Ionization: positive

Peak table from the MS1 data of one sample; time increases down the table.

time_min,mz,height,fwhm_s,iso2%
16.45,555.579,1.5e1,8,-
16.45,625.221,1.2e1,6,-
16.45,559.490,1.2e1,5,-
16.45,113.021,8.9e0,8,-
16.46,616.600,2.4e1,3,-
16.46,245.885,1.1e1,4,-
16.46,494.458,1.1e1,6,-
16.46,789.633,6.1e0,3,-
16.47,593.590,2.9e1,8,-
16.47,595.601,2.7e1,3,-
16.47,141.980,2.0e1,4,-
16.47,588.551,1.8e1,4,-
16.47,601.548,1.8e1,4,-
16.47,112.087,1.8e1,8,-
16.47,715.208,1.3e1,6,-
16.47,100.012,1.1e1,9,-
16.47,517.455,7.6e0,4,-
16.47,757.676,7.1e0,5,-
16.48,589.556,2.2e1,4,-
16.48,549.517,2.0e1,3,-
16.48,487.356,1.3e1,3,-
16.48,147.940,1.2e1,5,-
16.48,715.638,9.9e0,4,-
16.48,693.679,9.1e0,3,-
16.48,769.709,6.1e0,5,-
16.49,659.622,2.2e1,6,-
16.50,566.564,3.0e1,4,-
16.50,111.521,1.0e1,6,-
16.50,507.476,9.1e0,4,-
16.51,607.609,2.8e1,8,-
16.51,562.531,2.1e1,9,-
16.51,670.613,1.7e1,6,-
16.51,157.088,1.1e1,5,-
16.51,527.534,8.1e0,5,-
16.51,102.131,3.4e1,10,-
16.51,588.546,2.7e1,4,-
16.51,536.528,2.5e1,4,-
16.51,413.271,2.3e1,2,-
16.51,569.596,1.7e1,9,-
16.51,124.086,1.0e1,5,-
16.52,619.609,2.6e1,4,-
16.52,550.552,2.5e1,6,-
16.53,648.637,3.1e1,9,-
16.53,605.577,2.4e1,6,-
16.53,676.653,2.3e1,5,-
16.53,628.576,2.2e1,5,-
16.53,549.530,1.6e1,5,-
16.53,624.204,1.1e1,4,-
16.54,736.731,9.1e0,4,-
16.55,647.611,2.5e1,4,-
16.55,565.539,2.0e1,5,-
16.55,532.466,1.4e1,7,-
16.55,140.994,1.1e1,7,-
16.56,620.611,3.4e1,3,-
16.56,568.578,3.1e1,4,-
16.56,663.642,2.2e1,7,-
16.56,616.587,2.0e1,5,-
16.56,149.027,1.4e1,4,-
16.57,622.621,2.8e1,7,-
16.57,660.634,2.6e1,10,-
16.57,182.196,3.0e1,21,-
16.57,141.971,2.4e1,2,-
16.57,584.516,1.8e1,4,-
16.58,554.562,2.7e1,8,-
16.58,591.573,2.6e1,5,-
16.58,676.677,2.4e1,4,-
16.58,570.467,1.4e1,4,-
16.58,498.498,1.3e1,8,-
16.58,229.137,1.2e1,4,-
16.58,663.479,7.1e0,4,-
16.59,604.592,2.9e1,4,-
16.59,658.622,2.6e1,6,-
16.59,635.641,2.4e1,6,-
16.59,690.693,2.3e1,4,-
16.59,623.638,1.9e1,7,-
16.59,217.106,1.8e1,6,-
16.59,641.580,1.7e1,8,-
16.59,561.518,1.3e1,5,-
16.59,259.162,1.2e1,4,-
16.60,608.616,3.7e1,6,-
16.60,550.527,2.7e1,5,-
16.60,522.515,2.2e1,6,-
16.60,579.564,2.1e1,5,-
16.60,145.960,8.7e0,4,-
16.60,571.491,8.1e0,4,-
16.61,650.660,3.1e1,7,-
16.61,630.586,2.3e1,5,-
16.61,621.590,2.1e1,2,-
16.61,567.566,2.0e1,4,-
16.61,684.637,1.2e1,4,-
16.62,618.606,3.0e1,5,-
16.62,632.609,2.7e1,3,-
16.62,675.662,1.9e1,9,-
16.62,136.018,1.2e1,5,-
16.62,697.653,8.3e0,4,-
16.62,582.600,3.6e1,7,-
16.62,552.556,3.6e1,10,-
16.62,102.128,3.4e1,4,-
16.62,184.988,1.9e1,4,-
16.63,103.958,2.6e1,12,-
